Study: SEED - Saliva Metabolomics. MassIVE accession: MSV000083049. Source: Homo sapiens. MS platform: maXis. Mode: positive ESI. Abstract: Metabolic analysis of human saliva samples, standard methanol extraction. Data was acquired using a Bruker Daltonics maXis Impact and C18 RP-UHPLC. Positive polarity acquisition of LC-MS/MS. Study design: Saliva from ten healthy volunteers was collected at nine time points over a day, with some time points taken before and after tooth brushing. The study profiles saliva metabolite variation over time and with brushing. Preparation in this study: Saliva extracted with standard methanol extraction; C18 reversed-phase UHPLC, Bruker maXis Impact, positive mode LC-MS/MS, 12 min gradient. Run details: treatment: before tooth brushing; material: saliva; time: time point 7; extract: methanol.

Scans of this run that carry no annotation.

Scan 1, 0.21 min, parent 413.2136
158.9233:5 174.8954:23 180.9040:36 196.8780:100 198.1148:5 198.8787:7 212.8518:37 214.8504:10 216.1244:8 218.8588:8 234.8342:17 298.8256:10 304.8329:7 320.8099:17 336.7815:5 352.7559:13 360.1649:9 378.1775:10

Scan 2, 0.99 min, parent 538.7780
70.0657:20 126.0544:8 127.0870:100 128.0901:8 129.1024:31 147.0769:15 155.0816:100 156.0851:8 195.1127:8 226.1191:32 244.1296:46 245.1331:8 252.1347:14 283.1414:14 340.1630:15 413.2146:8 461.7410:27 462.2430:15

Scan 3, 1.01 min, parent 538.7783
70.0658:21 126.0553:7 127.0869:99 128.0900:7 129.1027:27 147.0765:12 155.0820:100 156.0849:10 198.1239:8 226.1192:35 244.1294:39 252.1343:12 283.1409:15 340.1632:13 413.2154:7 454.2059:7 461.7408:27 462.2427:14

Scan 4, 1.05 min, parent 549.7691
70.0662:18 127.0871:100 128.0893:7 147.0780:18 155.0818:98 156.0853:10 244.1302:36 245.1303:8 252.1340:18 301.1524:10 398.2031:22 424.2062:8 472.7314:15 473.2339:9 476.2207:7 493.2115:6 521.2573:6 549.7692:52

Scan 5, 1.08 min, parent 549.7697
70.0654:25 127.0869:100 128.0904:10 147.0767:18 155.0819:97 156.0830:5 195.1121:7 227.1017:7 244.1300:41 245.1321:8 252.1356:10 301.1520:7 398.2021:23 424.2051:11 462.2092:7 472.7321:16 473.2317:11 549.7668:52

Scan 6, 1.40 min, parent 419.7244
70.0661:18 126.0552:45 127.0859:14 129.1025:52 131.0030:7 147.0769:36 155.0799:14 170.0912:25 171.0766:22 186.1242:25 198.0867:18 227.1031:14 244.1299:100 245.1330:16 252.1346:10 283.1789:45 312.1776:12 380.2295:27

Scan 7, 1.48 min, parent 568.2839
70.0660:25 115.0885:9 127.0871:100 128.0900:12 155.0819:85 156.0853:9 198.1249:8 225.1264:9 226.1200:17 244.1285:32 252.1358:8 269.1616:11 380.1958:10 491.2442:17 491.7440:7 539.7731:20 540.2742:15 568.2836:15

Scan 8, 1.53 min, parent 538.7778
70.0653:25 126.0549:9 127.0868:99 128.0898:9 129.1026:27 147.0766:15 155.0818:100 156.0850:11 195.1129:12 198.1224:9 226.1185:36 244.1293:50 252.1345:12 283.1406:16 340.1607:16 437.1819:8 461.7384:23 462.2449:11

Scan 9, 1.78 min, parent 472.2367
70.0655:15 110.0712:37 127.0881:12 155.0843:10 226.1183:14 237.1341:14 252.1110:11 254.1603:23 257.1271:10 335.1455:16 364.2138:9 380.1705:11 382.2192:13 394.2187:10 411.2455:50 412.2508:11 439.2404:100 440.2452:26

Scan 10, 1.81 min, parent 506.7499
70.0667:4 127.0863:29 128.0927:4 147.0769:6 155.0816:24 227.1031:3 244.1280:11 385.1908:7 394.1894:4 421.1945:3 442.7197:27 443.2230:15 443.7249:6 484.2370:5 484.7404:4 498.2373:8 498.7390:7 506.7497:100

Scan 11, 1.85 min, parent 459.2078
70.0653:30 126.0533:7 127.0868:100 128.0914:9 130.0511:6 147.0765:19 155.0818:44 198.1244:6 244.1293:51 266.1065:7 269.1615:8 283.1426:6 331.1609:7 365.1030:7 405.1814:11 410.1624:8 430.6939:8 431.1968:10

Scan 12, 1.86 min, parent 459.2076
70.0654:32 127.0866:100 128.0911:7 147.0773:22 155.0813:58 157.0957:6 226.1199:12 227.1042:9 244.1286:52 245.1321:10 266.1110:7 297.1200:6 331.1606:8 365.1062:7 395.1615:6 405.1833:12 410.1602:7 431.1999:7

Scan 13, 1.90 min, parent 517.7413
127.0871:19 155.0812:18 195.1146:6 266.1117:10 270.1435:8 367.1960:13 372.1602:15 372.6655:6 467.1896:13 467.6894:6 470.1956:7 506.2165:6 509.2248:28 509.7285:12 514.7310:17 515.2330:15 515.7383:7 517.7402:100

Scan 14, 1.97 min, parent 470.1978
70.0655:34 127.0859:63 155.0819:30 244.1286:32 288.1159:100 302.1128:21 332.1328:49 388.1531:23 388.6587:22 403.1591:50 403.6584:31 444.6789:42 445.1786:28 458.6809:52 459.1766:29 467.1883:48 467.6911:34 470.1975:100

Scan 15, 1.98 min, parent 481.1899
70.0669:14 127.0862:62 129.1028:24 147.0761:11 155.0813:48 191.0440:9 226.1180:10 244.1307:35 288.0924:34 389.1825:11 431.2011:16 463.1703:21 466.1849:60 466.6848:37 467.1863:11 468.2580:13 478.2401:9 481.1881:100

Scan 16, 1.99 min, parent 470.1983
70.0653:48 127.0862:54 155.0826:30 244.1292:25 288.1159:95 323.1250:27 332.1335:33 388.1541:22 403.1604:48 403.6626:35 421.1511:29 444.6808:42 445.1816:45 458.6742:34 459.1810:23 467.1893:37 467.6927:43 470.1986:100

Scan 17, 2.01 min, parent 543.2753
84.0445:13 110.0714:100 111.0741:12 127.0873:16 130.0508:13 155.0831:14 167.0916:13 241.0845:21 257.1243:28 258.1100:18 318.1701:10 442.9052:11 451.9002:12 473.7670:15 487.7686:17 537.6023:22 537.7961:14 543.2778:35

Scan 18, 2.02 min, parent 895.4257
127.0861:5 155.0810:7 244.1293:12 252.1340:3 269.1609:3 331.1619:4 380.1923:6 437.2145:3 548.2459:5 565.2740:10 566.2770:2 634.2926:5 635.2834:6 652.3031:21 653.3064:8 741.3519:6 878.4033:3 895.4246:100

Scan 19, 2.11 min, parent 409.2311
70.0654:38 98.0603:33 110.0711:10 126.0547:40 129.1020:47 147.0764:26 167.1173:15 186.1234:35 195.1121:19 227.1014:8 244.1286:100 245.1327:12 283.1757:51 284.1786:14 312.1784:22 312.6844:23 380.2283:37 381.2314:8

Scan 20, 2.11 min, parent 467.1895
70.0654:18 126.0546:10 127.0861:54 155.0810:100 156.0843:11 195.1123:10 213.1234:47 252.1337:21 288.1157:19 310.1759:36 311.1793:11 332.1331:10 349.1873:8 403.1598:19 444.6759:11 458.6754:14 459.1786:10 467.1896:16

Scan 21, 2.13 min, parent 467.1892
70.0654:18 127.0865:64 155.0814:100 156.0833:10 195.1120:12 213.1228:53 214.1263:9 252.1342:17 288.1163:23 310.1750:41 311.1796:13 403.1602:14 403.6614:8 444.6780:16 445.1800:10 458.6767:14 459.1778:11 467.1884:18

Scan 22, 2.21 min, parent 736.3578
110.0711:18 197.1029:14 214.1292:11 257.1238:12 258.1083:9 412.1925:6 496.2606:6 585.2969:10 585.7980:7 599.2952:11 599.7953:7 607.8088:9 608.3097:6 663.3242:13 663.8241:10 727.8473:12 728.3463:9 736.3576:100

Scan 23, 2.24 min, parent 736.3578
110.0710:23 197.1030:18 214.1290:11 257.1238:16 258.1083:11 412.1924:7 496.2609:7 585.2980:11 585.7982:8 599.2944:9 599.7972:6 607.8088:9 608.3082:6 663.3246:14 663.8234:11 727.8469:15 728.3482:13 736.3576:100

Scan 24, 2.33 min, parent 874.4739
127.0862:3 155.0810:10 244.1282:3 252.1335:9 283.1751:3 349.1863:7 380.2273:11 381.2297:2 477.2793:17 478.2823:5 526.2971:2 623.3484:9 624.3517:3 631.3520:13 632.3558:4 720.3997:15 721.4038:6 874.4734:100

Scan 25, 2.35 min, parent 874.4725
127.0857:3 155.0804:12 244.1287:2 252.1326:10 283.1749:3 349.1861:8 380.2276:12 381.2296:2 477.2790:17 478.2826:5 503.2609:2 623.3475:9 624.3494:3 631.3529:13 632.3531:4 720.3989:16 721.4041:6 874.4720:100

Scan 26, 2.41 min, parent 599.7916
70.0654:12 126.0539:8 127.0859:82 128.0891:8 155.0805:100 156.0822:9 195.1116:7 205.0959:14 235.1064:6 244.1274:28 252.1326:24 349.1834:9 380.2276:8 399.7099:9 414.7115:7 476.7442:10 488.2425:6 585.2986:6

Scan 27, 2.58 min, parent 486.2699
70.0657:29 98.0606:17 126.0554:31 127.0870:100 129.1026:30 147.0767:11 155.0819:100 156.0850:9 167.1183:13 186.1243:24 195.1133:20 244.1299:55 252.1349:17 283.1772:53 312.1800:9 380.2303:60 381.2334:14 477.2829:15

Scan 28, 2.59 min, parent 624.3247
70.0659:19 126.0553:12 127.0871:57 129.1027:35 155.0819:65 157.0974:18 167.1183:7 185.0927:8 186.1247:10 195.1133:10 226.1189:11 244.1300:11 252.1354:12 283.1419:7 283.1773:20 380.2296:21 540.0068:10 622.0300:100

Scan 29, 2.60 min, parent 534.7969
70.0659:17 98.0607:12 126.0554:26 127.0871:74 129.1027:15 155.0821:100 167.1186:12 195.1136:24 244.1303:37 252.1351:23 283.1778:31 349.1883:11 360.7070:11 380.2307:49 381.2339:11 457.7595:12 477.2838:18 526.3000:15

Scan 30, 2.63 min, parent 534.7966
70.0658:20 98.0605:15 126.0554:29 127.0870:76 129.1026:16 155.0820:100 167.1185:13 186.1243:12 195.1134:26 244.1302:40 252.1350:24 283.1775:35 349.1883:11 380.2305:52 381.2339:11 457.7589:11 477.2832:19 526.2995:16

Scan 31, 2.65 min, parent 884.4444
147.0770:15 157.0977:24 185.0926:17 244.1300:100 245.1332:13 283.1772:9 354.1788:6 380.2302:11 467.2626:10 692.3736:5 749.3950:5 762.8810:10 763.3821:9 792.4002:7 792.9020:6 875.9322:7 876.4349:6 884.4433:96

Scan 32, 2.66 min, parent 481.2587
70.0657:34 126.0550:11 127.0868:100 128.0899:9 129.1025:36 147.0766:17 155.0817:81 157.0971:20 167.0817:16 185.0925:14 186.1238:27 195.1132:12 244.1295:63 252.1346:20 283.1768:61 284.1799:10 380.2293:80 381.2332:16

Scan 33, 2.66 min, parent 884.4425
147.0768:14 157.0974:26 185.0919:18 227.1027:5 244.1295:100 245.1326:13 283.1774:8 380.2299:11 467.2616:10 692.3740:5 749.3912:5 762.8805:10 763.3810:8 792.3982:6 792.9009:5 875.9341:6 876.4319:5 884.4412:90

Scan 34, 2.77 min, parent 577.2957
70.0640:16 126.0521:15 127.0839:74 155.0782:100 156.0809:10 167.1143:8 195.1086:14 213.1190:9 226.1137:11 252.1289:24 349.1792:13 354.6850:11 403.2103:25 403.7122:12 451.7357:15 452.2364:8 500.2612:28 500.7617:18

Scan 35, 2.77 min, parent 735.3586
70.0643:32 98.0584:11 110.0692:16 126.0523:31 127.0840:98 129.0994:27 155.0781:100 167.1143:11 195.1090:20 226.1146:33 244.1243:15 252.1286:23 283.1346:17 283.1690:14 380.2186:18 466.2692:13 605.2646:11 735.3570:23

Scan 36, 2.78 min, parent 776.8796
70.0641:32 126.0521:33 127.0837:65 129.0994:45 155.0781:90 157.0937:34 226.1140:67 229.0881:33 244.1240:100 246.1145:43 283.1338:51 283.1704:41 380.2201:62 477.2697:37 598.8111:35 623.3359:40 720.3867:40 776.8795:76

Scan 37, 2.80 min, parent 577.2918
70.0636:20 98.0579:10 126.0513:18 127.0829:69 155.0769:100 167.1132:11 195.1074:19 213.1179:10 226.1123:17 244.1224:12 252.1270:25 283.1307:9 349.1777:13 403.2075:25 403.7088:12 451.7327:12 500.2561:25 500.7589:15

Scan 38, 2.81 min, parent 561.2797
70.0635:76 98.0574:18 126.0511:43 127.0827:99 129.0985:46 147.0712:18 155.0769:100 167.1130:20 195.1080:40 213.1175:17 226.1121:57 244.1227:42 252.1273:31 283.1317:30 283.1673:21 341.1712:24 349.1752:18 380.2160:23

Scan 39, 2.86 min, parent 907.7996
155.0809:12 157.0970:30 185.0915:19 226.1183:15 244.1288:76 283.1402:13 283.1760:16 380.2288:31 457.7582:22 458.2591:12 477.2811:13 598.8229:26 599.3248:18 623.3495:22 720.4021:24 762.8779:13 817.4553:20 907.7996:100

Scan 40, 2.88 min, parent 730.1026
70.0632:18 126.0509:21 127.0824:44 129.0979:10 147.0717:25 155.0764:70 157.0916:11 167.1124:10 195.1066:16 226.1114:15 244.1213:100 245.1242:14 252.1260:20 283.1672:12 331.1505:14 349.1762:10 380.2159:18 477.2615:9

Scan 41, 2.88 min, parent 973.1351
70.0633:12 126.0509:16 127.0825:52 155.0763:100 195.1066:15 226.1112:16 244.1218:56 252.1259:40 283.1316:14 283.1666:10 331.1507:13 349.1750:21 380.2161:18 921.4418:16 921.7764:22 922.1140:18 922.4444:11 973.1339:56

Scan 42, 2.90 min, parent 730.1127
70.0642:26 98.0583:14 126.0525:25 127.0842:48 129.0995:16 147.0737:29 155.0786:74 157.0937:16 195.1089:22 226.1142:29 244.1246:100 245.1277:13 252.1296:21 283.1348:18 283.1714:16 331.1552:14 380.2208:29 477.2683:11

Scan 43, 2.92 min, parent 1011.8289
70.0641:28 127.0842:59 155.0782:96 185.0893:28 226.1144:86 244.1242:100 252.1287:34 266.1085:28 283.1353:48 380.2218:76 400.1766:34 477.2713:31 694.3723:36 1008.9932:52 1009.2444:26 1009.4962:49 1009.9948:33 1011.8311:59

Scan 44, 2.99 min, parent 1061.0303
127.0845:30 155.0792:56 226.1148:33 244.1251:16 252.1299:21 297.1513:12 341.1770:10 349.1825:13 354.1712:21 451.2582:27 939.9722:12 972.8306:9 973.1689:13 973.4993:11 1022.2640:15 1022.5147:16 1022.7641:12 1061.0309:100

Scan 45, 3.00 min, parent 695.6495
70.0643:42 115.0847:27 127.0847:21 129.1000:24 141.1001:19 155.0787:29 157.0947:44 169.0943:19 185.0893:18 195.1095:18 198.1201:24 226.1151:100 244.1254:32 283.1354:29 337.1450:17 341.1765:26 354.1711:27 380.2220:17

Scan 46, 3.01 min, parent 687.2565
70.0613:6 86.0915:6 133.0528:17 136.0676:100 137.0705:9 226.1052:12 231.0474:8 248.0730:26 249.1450:82 250.1478:13 251.0876:15 277.1379:54 278.1410:9 279.0807:28 411.1258:25 440.1907:6 555.2095:6 687.2545:8

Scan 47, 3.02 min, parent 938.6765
70.0613:31 127.0787:52 155.0726:84 157.0867:31 226.1049:100 252.1179:29 283.1227:27 297.1369:32 354.1559:46 380.2065:31 786.0351:53 786.3721:61 786.7052:42 884.7437:49 885.0782:78 885.4143:59 885.7502:37 938.6769:49

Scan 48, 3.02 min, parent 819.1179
70.0612:24 115.0798:26 127.0789:29 155.0719:39 195.1006:14 198.1118:22 226.1049:100 252.1188:17 283.1237:17 297.1385:35 337.1313:15 354.1561:33 626.6227:36 626.9589:35 627.2911:20 786.0344:27 786.3704:35 786.7035:20

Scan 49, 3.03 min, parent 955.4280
70.0621:24 126.0476:24 127.0790:22 155.0723:37 157.0880:22 226.1054:100 243.1317:23 283.1226:24 297.1382:34 337.1314:23 354.1547:51 380.2058:26 786.0353:25 786.3692:41 786.7055:26 884.7407:30 885.0779:42 885.4142:32

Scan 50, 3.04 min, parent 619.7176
70.0640:53 84.0429:22 115.0839:34 127.0840:20 141.0993:35 155.0772:23 157.0942:21 169.0932:30 195.1082:20 198.1191:27 226.1136:100 243.1397:20 283.1342:34 323.1637:21 337.1442:19 341.1763:22 354.1684:30 539.9941:23

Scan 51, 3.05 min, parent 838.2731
70.0638:31 115.0842:22 126.0518:27 127.0837:38 129.0998:22 155.0780:67 157.0936:42 195.1082:36 226.1135:100 244.1237:28 252.1286:30 283.1345:21 341.1740:43 349.1788:22 354.1697:39 451.2561:44 514.2396:23 548.3052:22

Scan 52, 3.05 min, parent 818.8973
70.0641:33 115.0841:25 127.0836:35 155.0781:53 198.1191:25 226.1136:100 244.1244:17 283.1328:22 297.1495:37 337.1437:21 354.1699:46 451.2178:17 626.6469:33 626.9825:34 627.3172:17 786.0663:35 786.3995:44 786.7358:25

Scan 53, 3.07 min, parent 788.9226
70.0663:36 115.0883:25 126.0566:20 127.0884:45 129.1044:17 155.0838:68 186.1271:16 195.1160:22 198.1263:25 226.1217:100 244.1330:36 252.1375:23 283.1441:20 297.1605:28 354.1813:31 451.2712:38 610.3395:18 610.6740:23

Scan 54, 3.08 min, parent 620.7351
70.0666:27 86.0984:14 115.0881:22 127.0871:18 141.1043:16 155.0827:23 198.1253:15 226.1222:67 283.1453:19 323.1770:14 341.1885:17 354.1793:14 393.9768:20 455.9945:17 476.0003:18 477.9954:34 540.0140:100 558.0242:35

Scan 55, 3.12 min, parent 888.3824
136.0772:17 202.0846:53 248.0900:13 249.1633:10 277.1578:11 279.1011:8 337.1548:9 365.1496:100 366.1523:19 411.1554:20 433.2135:8 450.2407:8 478.2348:41 479.2379:12 524.2414:12 641.2985:15 756.3277:8 888.3823:27

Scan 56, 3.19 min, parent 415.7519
70.0658:13 110.0726:6 126.0567:8 167.1207:5 195.1142:13 197.1053:27 199.1434:6 213.1267:11 214.1318:52 216.1234:7 247.1682:5 261.1652:9 299.2221:29 300.2237:5 311.1842:5 327.2176:100 328.2162:16 363.2043:6

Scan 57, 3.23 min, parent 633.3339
70.0658:7 86.0983:13 115.0882:6 129.1024:7 130.0518:6 147.0779:19 173.1303:38 201.1247:29 226.1211:24 244.1315:100 245.1333:16 283.1436:6 314.2067:9 385.2515:6 428.2180:6 467.2306:12 485.2397:12 537.7715:7

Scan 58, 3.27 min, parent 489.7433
100.0763:5 119.0509:10 120.0585:8 129.1407:7 136.0777:8 155.1200:33 212.1776:8 214.1933:9 229.2048:32 251.0729:30 265.0891:100 266.0914:12 322.1488:10 348.1639:7 419.2007:8 450.2439:10 464.2580:21 476.2607:9

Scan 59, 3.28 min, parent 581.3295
70.0660:9 195.1151:8 197.1059:7 213.1405:12 214.1319:12 247.1685:10 261.1660:37 279.1369:100 280.1399:18 295.6942:7 299.2236:7 309.6928:36 310.1937:19 327.2184:26 358.2200:17 358.7206:6 424.2700:8 544.2824:6

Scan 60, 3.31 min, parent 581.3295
70.0658:12 195.1150:8 197.1044:11 213.1402:10 214.1320:15 247.1690:14 261.1652:37 279.1368:100 280.1394:16 295.6958:7 309.6930:29 310.1942:17 327.2163:30 358.2188:14 358.7200:7 424.2721:7 529.3174:7 544.2823:7

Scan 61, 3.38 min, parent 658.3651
70.0659:11 195.1151:11 241.1924:15 279.1356:100 280.1396:18 324.2035:10 325.2126:10 330.1864:15 338.2030:35 338.7034:17 368.2064:14 372.7311:13 386.7295:42 387.2299:22 435.2552:21 435.7581:11 519.3016:10 544.2795:15

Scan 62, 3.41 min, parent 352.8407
70.0655:12 83.0616:4 93.0484:5 110.0721:100 111.0745:7 112.0870:12 120.0823:33 152.0839:8 155.0937:4 157.1087:7 179.0939:10 195.0909:5 197.1041:14 207.0873:5 225.0996:29 277.1429:8 310.1588:8 324.1588:6

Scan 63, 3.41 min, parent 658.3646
128.1087:13 129.1050:12 169.0996:13 241.1933:22 266.1527:13 279.1363:100 280.1414:17 324.2067:17 330.1868:15 338.2025:38 338.7082:18 368.2068:16 372.7289:13 386.7312:41 387.2308:22 435.2557:24 453.2964:13 658.3629:14

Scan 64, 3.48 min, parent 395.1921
70.0657:14 110.0722:89 120.0826:11 136.0761:28 152.0821:11 166.0623:24 167.0938:11 173.0925:14 179.0938:9 195.0885:9 197.1050:23 207.1244:11 208.0727:24 225.0997:100 226.1035:10 235.1203:51 236.1236:11 372.1692:36

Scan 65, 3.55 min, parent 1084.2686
70.0665:21 86.0968:25 147.0772:20 226.1198:34 244.1306:100 283.1418:28 339.1675:24 354.1801:23 380.2310:33 453.2115:32 582.2567:40 623.3533:45 697.2809:27 720.4075:20 748.7242:21 749.0613:35 932.9938:35 933.4849:22

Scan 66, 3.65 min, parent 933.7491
70.0656:48 84.0449:43 101.0712:55 126.0561:44 127.0872:57 155.0828:67 211.1449:54 226.1196:78 240.0987:41 243.1104:43 244.1306:100 437.2464:47 501.2757:87 501.7791:46 613.8315:44 779.0805:58 779.4153:52 779.7499:55

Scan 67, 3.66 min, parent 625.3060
110.0715:2 136.0769:6 197.1283:3 211.1465:2 279.1343:2 310.2131:5 393.9701:3 409.2804:3 413.9803:2 415.9732:2 455.9934:3 475.9946:3 477.9890:3 540.0075:11 541.0098:2 558.0173:4 622.0309:100 623.0347:24

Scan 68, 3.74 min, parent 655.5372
86.0973:11 110.0721:20 119.0494:8 133.0609:13 136.0764:100 137.0799:10 173.0940:5 231.0612:11 247.1313:6 248.0888:9 250.1183:6 251.1032:6 258.0989:8 275.1269:14 279.0977:7 466.2202:6 588.2789:8 588.7809:7

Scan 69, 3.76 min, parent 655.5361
86.0969:5 110.0720:19 119.0497:6 133.0615:16 136.0763:100 137.0792:9 213.0519:5 231.0624:9 248.0886:11 249.1613:5 251.1037:5 258.0990:8 259.1046:5 275.1255:14 279.0989:6 466.2195:8 588.2794:8 588.7797:5

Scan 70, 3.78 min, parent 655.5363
91.0551:5 110.0719:19 119.0501:7 133.0614:16 136.0762:100 137.0796:10 213.0515:5 231.0625:10 247.1311:5 248.0888:11 249.1601:5 251.1036:5 258.0998:8 275.1260:17 279.0977:7 466.2188:8 588.2802:9 588.7817:6

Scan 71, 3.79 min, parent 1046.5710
341.1829:5 415.2358:6 438.2361:20 439.2388:5 512.2892:10 535.2892:53 536.2916:15 609.3412:13 614.3304:5 632.3420:40 633.3438:14 729.3950:100 730.3976:39 731.4002:9 876.4625:14 877.4678:7 931.5067:5 1046.5696:78

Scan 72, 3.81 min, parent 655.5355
86.0967:4 91.0549:5 110.0717:21 119.0492:7 133.0609:17 136.0761:100 137.0794:9 231.0623:10 247.1308:6 248.0885:12 249.1615:5 251.1042:6 258.0990:10 275.1256:15 279.0977:6 466.2181:8 588.2778:9 588.7797:6

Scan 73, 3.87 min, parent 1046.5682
341.1818:5 415.2336:5 438.2353:22 439.2391:5 512.2867:11 535.2887:54 536.2919:15 609.3399:13 614.3309:6 632.3403:37 633.3433:14 729.3931:100 730.3974:40 731.3988:10 876.4600:10 877.4676:6 931.5024:6 1046.5681:74

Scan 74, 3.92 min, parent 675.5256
91.0550:8 110.0714:23 119.0490:8 133.0596:18 136.0759:100 137.0787:13 196.0710:7 230.0786:6 231.0628:12 233.0913:6 248.0895:18 258.0996:7 263.1409:20 275.1246:8 279.0954:8 466.2159:7 588.2770:9 588.7780:7
